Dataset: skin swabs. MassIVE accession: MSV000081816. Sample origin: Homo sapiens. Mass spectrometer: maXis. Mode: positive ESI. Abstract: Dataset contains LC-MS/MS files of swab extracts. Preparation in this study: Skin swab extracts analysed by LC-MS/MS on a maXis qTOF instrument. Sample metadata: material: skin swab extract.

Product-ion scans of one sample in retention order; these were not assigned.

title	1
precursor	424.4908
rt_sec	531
ProductMz        RA
-------------------
 424.4859       100
 284.3283        11
 228.1172         5
 312.3716         3
 101.0730         3
 422.3973         2
  91.0555         2
 422.4627         2
 405.3554         2
 239.2321         1
 229.1281         1
 364.1562         1

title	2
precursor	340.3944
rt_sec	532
ProductMz        RA
-------------------
 340.3923       100
 338.3397        10
 141.1320         4
 100.0733         4
 151.1506         4
 135.1134         3
 303.3016         3
 323.3226         3
 323.2772         2
 214.2118         2
 221.2245         2
 300.7620         1

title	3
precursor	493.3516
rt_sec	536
ProductMz        RA
-------------------
 493.3484       100
 228.1219        40
 286.0752        37
 125.0810        18
 490.5422        11
 201.8658        10
  98.9812        10
 490.4404        10
 379.7820         9
 228.2055         9
 223.0571         9
 298.3481         8
 318.8017         8
 349.2288         8
 369.2759         6
 462.2538         6
 247.0259         5
 327.2472         5
 365.1698         4
 196.8586         4
 304.0230         3
 175.1693         3

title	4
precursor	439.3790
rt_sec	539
ProductMz        RA
-------------------
 439.3738       100
 183.1810        16
 109.1014        11
 127.1176        10
 413.1937         9
 404.1962         9
 190.8983         8
  97.0933         8
 437.4421         7
 228.1174         7
 327.1325         6
 436.8927         4

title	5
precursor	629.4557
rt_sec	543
ProductMz        RA
-------------------
 173.1533       100
 115.1121        57
 214.1553        49
 231.1934        33
 117.0913        31
 347.2767        24
 243.1734        19
 233.1717        17
 175.1315        15
 272.1938        15
 429.2812        14
  81.0312        13
 485.3403        13
 174.1563        12
 543.3853        12
 255.1546        11
 289.2357        11
 369.2596        11
 101.0987         9
 301.7337         9
 311.2180         9
 627.4763         8

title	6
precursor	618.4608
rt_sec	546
ProductMz        RA
-------------------
 117.0906       100
 173.1532        81
 115.1118        61
 233.1728        50
 175.1317        48
 231.1955        15
 173.1162        12
 115.0762        12
 174.1515        11
 291.2155        11
 116.1130        10
 175.1547        10
 101.0962         9
 349.2560         8
 176.1259         7
 118.0909         7
 581.4081         6
 523.3983         6
 309.2262         6
 234.1770         5
 233.2125         5
 483.3498         4

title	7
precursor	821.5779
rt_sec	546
ProductMz        RA
-------------------
 821.5717       100
 735.4702         5
 227.1978         3
 818.6049         3
 817.6246         2
 640.4531         2
 818.5292         1
 294.2132         1
 819.5953         1
 749.4785         1
 369.2247         1
 736.4633         1
 490.3057         1
 737.4722         1
 781.8416         1
 657.4525         1
 274.2209         1
 401.9988         1
 766.4263         1
 681.0041         1
 228.2055         1
 389.1862         1

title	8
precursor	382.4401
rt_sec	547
ProductMz        RA
-------------------
 382.4391       100
 171.1210        10
 215.2558        10
 256.2599         7
 324.8990         7
 187.0894         5
 299.3454         5
 316.2981         5
 214.2525         2

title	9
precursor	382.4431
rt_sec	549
ProductMz        RA
-------------------
 382.4384       100
 242.2261         9
 113.1331         9
 170.0980         7
 343.0685         7
 228.1091         6
 256.2173         5
 380.4286         5

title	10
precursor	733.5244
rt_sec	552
ProductMz        RA
-------------------
 733.5210       100
 307.2605         4
 729.9717         4
 730.5627         4
 731.4838         4
 647.4089         3
 729.5524         2
 731.5602         2
 729.6512         2
 312.1994         2
 294.2119         2
 555.3483         2
 607.3764         2
 527.3046         2
 228.2036         2
 575.4230         2
 730.4694         2
 159.1016         1
 445.9596         1
 219.1199         1
 262.9524         1
 608.3936         1

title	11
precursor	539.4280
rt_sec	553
ProductMz        RA
-------------------
 539.4268       100
 536.6107        14
 282.2762        11
 537.5350        10
 299.2993         8
 537.6120         7
 536.5403         4
 333.8415         4
 111.0628         4
 371.0923         3
 281.2883         3
 327.2004         3
 310.3156         3
 522.4099         3
 537.4124         3
 482.5258         2
 141.0092         2
 300.3042         2
 127.1477         2
 537.6661         2
 536.9053         2
 176.8617         2

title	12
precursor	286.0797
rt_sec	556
ProductMz        RA
-------------------
 228.1208       100
 229.1207        50
 284.3302        19
 284.2990        18
  82.9411        10
 267.2792         9
  80.9475         8
 286.0823         6

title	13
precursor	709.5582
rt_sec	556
ProductMz        RA
-------------------
 709.5608       100
 707.9641         5
 669.4678         5
 674.4699         4
 707.5301         4
 707.4742         3
 670.9834         3
 429.2838         3
 672.4534         3
 101.0606         2
 304.2196         2
 308.2579         2
 505.2813         2
 705.8217         2
 706.4305         2
 405.1632         2
 228.1207         2
 669.9426         2
 221.1214         2
 622.9368         2
 669.5118         2
 447.1696         2

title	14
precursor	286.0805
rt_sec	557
ProductMz        RA
-------------------
 228.1215       100
 284.3329        33
 229.1201         8
  80.9435         8
 245.8806         7
  82.9447         7
 286.0812         7
 267.0742         6
 284.2854         2

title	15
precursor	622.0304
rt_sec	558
ProductMz        RA
-------------------
 622.0283       100
 619.4159        88
 619.9225        28
 228.1217        22
 619.4945        19
 413.9926        17
 227.2117        16
 247.0434        15
 212.9173        15
 539.9970        15
 383.3627        14
 331.9615        14
 337.9951        14
 620.4323        13
 228.2043        13
 393.9637        13
 251.9190        12
 123.0528        12
 133.1020        12
 124.0493        12
 373.9536        12
 189.1101        12

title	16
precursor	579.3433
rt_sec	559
ProductMz        RA
-------------------
 521.3818       100
 522.3968        48
 579.3384        43
 374.1440        21
 377.3178        20
 296.2639        17
 563.4386        17
 299.2993        17
 576.6520        17
 577.4326        16
 327.2604        15
  80.9466        15
 556.5499        15
 227.2086        15
 299.2607        14
 319.2933        14
 563.0479        14
 300.2526        13
 523.3770        13
 228.1304        13
  98.9839        13
 229.1230        13

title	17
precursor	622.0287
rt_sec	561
ProductMz        RA
-------------------
 622.0310       100
 228.1200        20
 619.4193        18
 619.9185        17
 540.0016        13
 415.9641        10
 226.9143         9
 620.4100         9
 178.1313         8
 355.0843         8
 550.6213         8
 329.9458         7
 365.2312         7
 475.9900         7
 336.9440         6
 287.9402         6
 307.2626         5
 247.9291         5
 565.6508         5
 286.0913         5
 416.0410         5
 270.9173         5

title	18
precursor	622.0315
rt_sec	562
ProductMz        RA
-------------------
 622.0305       100
 228.1197        32
 619.4486        27
 507.3943        22
 455.9868        19
 239.9396        13
 383.3372        13
 620.0719        13
 175.1340        13
 544.4877        12
 288.9423        11
 605.0848        11
 327.2551        11
 229.9195        10
 274.9370        10
 253.0787        10
 327.9688         9
 558.0879         9
 477.9957         9
 238.9662         9
 265.2462         8
  96.0879         8

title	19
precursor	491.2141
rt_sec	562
ProductMz        RA
-------------------
 228.1202       100
 286.0746        55
 289.0778        21
 288.1026        17
 325.8049        16
 229.1248        15
 288.0740        14
 256.9963        13
 198.8644        13
 489.2943        13
 287.1139        10
 133.0880        10
 430.3268         9
 334.1670         4
 488.3091         4

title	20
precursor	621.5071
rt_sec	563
ProductMz        RA
-------------------
 621.5071       100
 507.4015        13
 395.3734         4
 508.3997         4
 539.9970         4
 227.9241         3
 413.9810         3
 299.1428         3
 477.0000         3
 341.3933         3
 212.9770         3
 274.9290         3
 254.2494         2
 265.9384         2
 252.2709         2
 548.4262         2
 308.2575         2
 323.1992         2
 607.4969         2
  81.0678         2
 541.0151         2
 550.6363         2

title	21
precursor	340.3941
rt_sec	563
ProductMz        RA
-------------------
 340.3941       100
 278.0405         6
 338.3416         6
 111.0830         6
 163.0740         4

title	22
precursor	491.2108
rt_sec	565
ProductMz        RA
-------------------
 228.1189       100
 286.0793        82
 288.0761        34
 229.1218        25
 287.0895        21
 154.0498        19
 289.0728        17
 149.1295        16
 247.2495        16
 142.9533        16
 267.2678        14
 419.1021        13
 488.3636        13
 489.3008        13
 219.2016        13
 292.1087        12
 465.7912        12
 341.9941        12
 448.9808        10
 475.3868        10
 140.9017         9
 286.1314         9

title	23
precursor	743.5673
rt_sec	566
ProductMz        RA
-------------------
 743.5640       100
 740.6071         4
 228.1986         3
 227.2094         3
 545.3846         2
 308.2614         2
 350.2589         2
 287.1940         2
 611.4106         2
 740.1293         2
 741.6840         2
 284.0950         2
 249.1710         2
 420.9042         2
 364.3751         2
 704.9916         2
 707.3724         1
 573.4280         1
 685.4316         1
 740.7209         1
 229.2146         1
 307.2722         1

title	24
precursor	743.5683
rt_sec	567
ProductMz        RA
-------------------
 743.5618       100
 372.1164         5
 256.8130         5
 698.4892         5
 399.1890         4
 740.5319         4
 145.1219         4
 683.4356         4
 721.4791         4
 429.0629         4
 503.3276         4
 465.3364         4
 663.9795         4
 285.1708         3
 265.1571         3
 455.9807         3
 467.9958         3
 740.6231         3
 284.0358         3
 538.9619         3
 228.1198         3
 740.5825         3

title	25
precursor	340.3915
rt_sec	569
ProductMz        RA
-------------------
 340.3940       100
 338.3405        23
  79.0536         7
 140.1576         6
 303.3008         5
 179.0750         5
 111.1143         5
 237.2496         5
 198.1860         4
 279.2623         3
 294.1184         3
 278.2221         2
 282.9647         1

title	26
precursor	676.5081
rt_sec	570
ProductMz        RA
-------------------
 115.1117       100
 175.1303        77
 117.0924        70
 173.1507        67
 233.1733        41
 227.2004        35
 349.2568        20
 174.1543        19
 234.1766        18
 674.4549        18
 291.2113        17
 203.1605        16
 262.2047        16
 215.1598        15
 673.6014        13
 581.4329        13
 470.9123        13
 271.2448        13
 140.0685        12
 115.0739        12
 256.1170        12
 300.8954        12

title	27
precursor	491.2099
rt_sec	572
ProductMz        RA
-------------------
 228.1182       100
 286.0763        66
 229.1240        57
 288.0734        46
 126.0697        37
 452.3909        37
 491.2085        33
 287.0797        28
 212.2346        25
 190.1183        24
 269.1490        22
 247.1387        15
 489.3087        15
 173.0753        13
 215.7823        12

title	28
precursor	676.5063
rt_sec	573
ProductMz        RA
-------------------
 173.1544       100
 117.0909        38
 115.1120        26
 175.1317        26
 465.3423        25
 349.2614        23
 407.2962        22
 233.1797        21
 292.2154        19
 674.5948        16
 177.1391        16
 235.1883        15
 648.9305        14
  99.0801        14
 452.2733        13
 183.0865        13
 231.1521        13
 291.2139        11
 512.1429        11
 552.9193        11
 232.1951        11
 516.4173        11

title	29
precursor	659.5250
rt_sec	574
ProductMz        RA
-------------------
 659.5197       100
 657.5287        17
 656.5132        14
 228.1211        14
 604.5278        12
 397.3896         8
 321.2353         7
 479.2997         7
 617.1674         6
 211.1480         5
 383.1396         5
 243.0777         5
 294.2784         5
 505.3175         5
 603.2741         5
 212.1451         4
 328.2952         4
 657.7458         4
 630.4258         4
 215.1827         4
 160.1397         3
 355.2760         3

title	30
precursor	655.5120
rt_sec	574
ProductMz        RA
-------------------
 655.5081       100
 626.4232        14
 277.0473        11
 339.2780         9
 147.1175         9
 263.2335         8
 653.7556         8
 338.2841         7
 448.2337         6
 611.8843         6
 307.2555         5
 601.5416         5
 225.0355         5
 653.4977         5
 337.2790         5
 333.2375         5
 626.9023         4
 621.3771         4
 603.5184         4
 449.2591         4
 570.8520         4
 602.5226         4

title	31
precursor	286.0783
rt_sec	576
ProductMz        RA
-------------------
 228.1192       100
 229.1225        15
 284.3306        14
 215.8898        13
 226.1128        12
 215.0016        12
 284.2964         4

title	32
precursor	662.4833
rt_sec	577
ProductMz        RA
-------------------
 604.5314       100
 604.4021        55
 660.5095        46
 128.9483        39
 605.5520        39
 660.5648        34
 660.9526        31
 601.4543        31
 659.4792        29
 228.1201        29
 115.0745        27
 397.3329        26
 119.0868        26
 281.0316        25
 607.3929        25
 622.0236        25
 553.3510        23
 603.5073        21
 458.2416        20
 455.1735        20
 383.3636        19
 459.2108        19

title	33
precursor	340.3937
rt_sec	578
ProductMz        RA
-------------------
 340.3921       100
 160.9732         9
 229.1270         9
 188.9927         8
 232.1139         8
 125.0962         8
 324.2356         5
 298.2409         4
 338.3775         1

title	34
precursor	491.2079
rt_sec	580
ProductMz        RA
-------------------
 286.0786       100
 228.1191        71
 288.0733        37
 286.1316        13
 270.3077        12
 229.1231        11
 471.8102        11
 149.1251        10
 287.0932         8
 489.3498         5

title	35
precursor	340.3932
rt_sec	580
ProductMz        RA
-------------------
 340.3907       100
 125.1334        11
 254.2436         9
 191.1787         9
 322.3095         9
 228.1226         7
 262.0342         7
 298.0428         6
 338.3958         2
 237.1263         1

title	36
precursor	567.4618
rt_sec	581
ProductMz        RA
-------------------
 567.4551       100
 564.6417        28
 565.6402        15
 310.3091         8
 314.3334         8
 564.5967         7
 283.2911         7
 228.1197         7
 228.0972         4
 565.4954         4
 565.7109         4
 491.1659         4
 199.1623         3
 262.0737         3
 508.5723         3
 373.8362         3
 197.1076         3
 311.3127         3
 149.1282         3
 332.1531         2
 220.8646         2
 461.0648         2

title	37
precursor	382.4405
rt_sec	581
ProductMz        RA
-------------------
 382.4387       100
 277.2171         7
 228.1152         6
 300.0274         6
 204.9823         5
 206.1387         5
 348.2892         4
 218.0284         4
 324.3234         4
 188.1256         4
 303.2113         3
 338.3419         3

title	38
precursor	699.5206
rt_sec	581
ProductMz        RA
-------------------
 699.5130       100
 145.0823         7
 538.1826         7
 697.5725         6
 207.1319         6
 203.1686         5
 237.2180         4
 253.1123         4
 101.0671         4
 697.7797         4
 228.1202         4
 290.9387         4
 696.4500         4
 411.9426         4
 600.5043         3
 264.2648         3
 583.3580         3
 493.3625         3
 445.1081         3
 337.1992         3
 687.3723         2
 545.3362         2

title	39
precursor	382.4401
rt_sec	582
ProductMz        RA
-------------------
 382.4365       100
 228.1249        11
 195.1227        10
 179.1367         9
 366.2906         8
 298.0406         5
 343.0171         5
 359.9956         4
 165.1705         2

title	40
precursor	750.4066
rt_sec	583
ProductMz        RA
-------------------
 709.3762       100
 711.3711        43
 710.3743        24
 750.4019        21
 693.3446        18
 712.3818        15
 748.4761         8
 713.3851         8
 101.0964         8
 199.1662         8
 695.3532         8
 748.0007         7
 694.3419         6
 632.4362         6
 310.8602         6
 299.0291         5
 228.1204         5
 291.2422         5
 115.1101         5
 395.2246         5
 621.2405         5
 655.3734         4

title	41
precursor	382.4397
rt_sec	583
ProductMz        RA
-------------------
 382.4374       100
 228.1254         9
 176.0633         8
 321.2399         8
 266.0349         7
 189.1627         6
 363.3270         6
 361.1400         6
 258.1259         5
 176.0295         5
 201.0510         3

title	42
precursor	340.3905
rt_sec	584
ProductMz        RA
-------------------
 340.3903       100
 256.0736        11
 218.0405        10
 300.0399        10
 304.0615         9
 256.1051         7
 176.0018         7
 195.1759         6
 262.0589         6
 338.3297         6
 304.3146         6
  95.0792         5
 188.9895         5
 297.2340         4
 295.0829         4
 303.2913         3
 241.2152         1

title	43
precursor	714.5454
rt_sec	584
ProductMz        RA
-------------------
 173.1518       100
 714.5540        52
 115.1109        35
 243.1720        26
 214.1509        24
 231.1933        18
 174.1548        16
 371.2353        15
 101.0959        11
 272.1934        11
 543.3834         9
 233.1685         8
 347.2774         8
 301.2208         8
 116.1126         8
 117.0872         8
 175.1292         8
 311.2136         8
 503.3443         7
 249.2041         6
 272.6999         6
 675.4579         6

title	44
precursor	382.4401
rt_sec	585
ProductMz        RA
-------------------
 382.4403       100
 135.0008        12
 241.1058        12
 239.0925        10
 101.0706        10
 320.0595         8
 321.0179         8
 298.3458         7
 299.8077         7
 343.2587         6
 206.1374         5
 365.9506         5
 213.1235         2

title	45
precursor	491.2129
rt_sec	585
ProductMz        RA
-------------------
 228.1187       100
 286.0771        70
 229.1186        18
 127.1527        11
 229.0278        11
 214.0794        10
 327.1110        10
 450.9864        10
 384.2892        10
 375.1187         7
 466.9896         7
 250.9234         7
 465.7751         7
 278.8740         7
 288.0745         7
 447.9611         7
 472.8525         7
 174.0721         6
 435.1161         5
 299.8240         5
 489.1880         5
 489.3332         5

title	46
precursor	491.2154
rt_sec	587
ProductMz        RA
-------------------
 228.1207       100
 286.0784        58
 288.0685        16
 224.9175        11
 227.1199        11
 107.9615         9
 280.0921         9
 217.9561         8
 406.7895         8
 491.2095         8
 450.9810         7
 332.0386         7
 228.0409         7
 488.4152         5
 284.1047         4

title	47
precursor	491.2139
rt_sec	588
ProductMz        RA
-------------------
 228.1196       100
 286.0806        77
 288.0732        35
 229.1263        28
 257.1312        18
 287.0806        17
 117.9577        14
 222.9977        13
 194.0806        13
 329.1039        11
 319.8025        10
 411.9411        10
 140.9123        10
 322.0108         9
 320.0225         9
 235.1999         9
 473.9817         8
 308.2932         7
 489.2330         7
 315.0453         6
 475.3784         6
 231.7839         6

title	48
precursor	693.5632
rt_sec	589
ProductMz        RA
-------------------
 693.5664       100
 677.5800        22
 675.6247        18
 271.1145        17
 207.1403        17
 691.4468        17
 322.0142        15
 690.5861        15
 406.3080        15
 676.5911        15
 271.9774        14
 512.3267        14
 254.8222        12
 678.5822        12
 314.9272        12
 691.5258        12
 283.2582        12
 679.3984        12
 189.0117        11
 312.3175        10
 487.0837        10
 611.9510        10

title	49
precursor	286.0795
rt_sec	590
ProductMz        RA
-------------------
 228.1186       100
 284.3344        11
 229.1240         8
 228.1747         5
 230.1298         5
 224.8870         4
 219.1369         3
 164.0692         3
 261.9011         3
 205.8679         3
 243.1682         2
 203.2135         2
 228.2767         2
 284.2885         1

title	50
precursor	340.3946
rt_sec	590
ProductMz        RA
-------------------
 340.3914       100
 228.1227         9
 262.0633         7
 321.3175         6
 338.3389         6
 298.0334         5
 303.3215         5
  80.9498         5
 254.8300         5
 256.8194         5
 272.0613         5
 297.3373         5
 338.7021         2

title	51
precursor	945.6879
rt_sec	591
ProductMz        RA
-------------------
 945.6873       100
 638.3956        11
 600.3900         8
 306.2501         7
 943.6344         7
 181.0606         7
 329.2071         7
 889.9447         7
 744.2948         6
 891.0565         6
 601.4257         6
 768.4802         6
 732.9896         6
 929.1094         6
 637.3785         6
 550.6608         5
 801.6516         5
 171.1393         5
 300.0685         5
 674.8645         5
 621.4291         5
 343.0204         5

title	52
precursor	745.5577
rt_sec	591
ProductMz        RA
-------------------
 745.5565       100
 173.1573         6
 228.1181         5
 243.1749         4
 316.3095         3
 115.1123         3
 430.2907         3
  99.0835         2
 313.1963         2
 743.6025         2
 231.1951         2
 620.4269         1
 371.9288         1
 717.5070         1
 742.7350         1
 224.9870         1
 309.0928         1
 501.2415         1
 549.3956         1
 457.6855         1
 406.3227         1
 214.1592         1

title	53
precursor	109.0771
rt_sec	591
ProductMz        RA
-------------------
 109.0768       100
  94.0672        15
 103.0420         5

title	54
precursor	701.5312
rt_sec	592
ProductMz        RA
-------------------
 701.5321       100
 535.4325         5
 547.8426         4
 205.0375         3
 435.9391         3
 228.1590         3
 389.2461         3
 645.3780         3
 699.4632         3
 699.5334         2
 393.0627         2
 585.0067         2
 201.0712         2
 229.1242         2
 577.8026         2
 698.0027         2
 506.1299         2
 641.5117         2
 285.8144         2
 459.1453         2
 349.2575         2
 455.7722         2

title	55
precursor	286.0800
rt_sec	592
ProductMz        RA
-------------------
 228.1190       100
 284.3276        23
  80.9483        22
 229.1210        20
 286.0832        10
 227.1044         3
 228.8474         2
 230.0686         2

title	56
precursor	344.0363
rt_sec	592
ProductMz        RA
-------------------
 228.1211       100
 342.2820        13
 164.1269        11
 198.8580        10
 165.8696         8
 226.1049         5
 274.1746         5
 229.1214         2

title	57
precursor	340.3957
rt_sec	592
ProductMz        RA
-------------------
 252.0358       100
 283.1042        98
 181.1903        95
 123.1175        94
 322.3156        57
 338.3458        52
 196.8638        39
 337.9722        28
 321.3046        22
 266.0415        20
 269.8823        18

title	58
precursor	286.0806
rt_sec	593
ProductMz        RA
-------------------
 228.1221       100
 284.3306        41
 284.2930        14
 228.1758        11
 158.0704         9
  82.9441         9
 229.1412         2

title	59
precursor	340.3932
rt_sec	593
ProductMz        RA
-------------------
 340.3925       100
 212.2129         8
 131.9278         8
 321.3129         7
 278.9667         6
 338.3504         5
 240.2674         4
 337.9367         3
 196.8645         2
 258.8322         2

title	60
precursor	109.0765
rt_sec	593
ProductMz        RA
-------------------
 109.0786       100

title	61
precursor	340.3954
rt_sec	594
ProductMz        RA
-------------------
 340.3928       100
 338.3461        10
 139.1145         5
 198.8618         5
 256.1635         4
 184.2054         4
 140.0799         3
 163.1382         3
 184.9842         3
 107.9654         2
 181.1234         2
 196.8667         2

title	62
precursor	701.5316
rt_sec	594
ProductMz        RA
-------------------
 701.5295       100
 649.1061         4
 698.1782         4
 583.3711         4
 698.5079         4
 699.5153         3
 438.7198         3
 699.4526         3
 256.8299         3
 323.7281         3
 554.8661         3
 355.0685         3
 661.0186         3
 430.6820         3
 175.1292         3
 665.9039         2
 198.8603         2
 609.3728         2
 569.9396         2
 228.1163         2
 432.7184         2
 607.6453         2

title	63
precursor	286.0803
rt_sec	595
ProductMz        RA
-------------------
 284.3244       100
 228.1139        74
  80.9481        64
 226.1050        40
 190.1081        34
 216.9233        33
 229.1202        21
 284.2799        19
 244.1531        19
 244.1841        15
